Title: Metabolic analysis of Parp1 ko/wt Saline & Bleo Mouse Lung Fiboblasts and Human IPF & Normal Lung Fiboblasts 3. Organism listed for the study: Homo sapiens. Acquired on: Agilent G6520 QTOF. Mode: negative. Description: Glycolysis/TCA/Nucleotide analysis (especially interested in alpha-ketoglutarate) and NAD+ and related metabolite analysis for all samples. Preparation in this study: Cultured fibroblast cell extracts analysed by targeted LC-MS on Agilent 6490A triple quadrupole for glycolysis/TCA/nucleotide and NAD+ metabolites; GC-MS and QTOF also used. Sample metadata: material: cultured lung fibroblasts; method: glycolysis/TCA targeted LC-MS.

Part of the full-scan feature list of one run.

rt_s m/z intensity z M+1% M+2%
1782 1040.037 6.4e4 1 27 5
1782 982.997 1.8e4 - - -
1782 966.995 1.7e4 1 21 -
1782 727.992 1.4e4 - - -
1782 141.016 1.1e4 - - -
1782 855.976 8.3e3 1 20 33
1782 939.999 6.4e3 1 22 -
1782 827.985 5.1e3 - - -
1782 59.014 3.5e3 - - -
1782 581.956 2.7e3 - - -
1796 176.044 2.0e3 - - -
1824 241.216 2.0e3 1 23 -
1845 281.247 2.0e3 1 17 -
1860 959.971 2.2e3 - - -
1866 151.054 2.4e3 - - -
1894 249.034 4.4e3 1 14 -
1896 728.994 2.3e3 - - -
1896 284.267 1.9e3 - - -
1899 157.122 2.2e3 - - -
2023 959.976 2.7e3 - - -
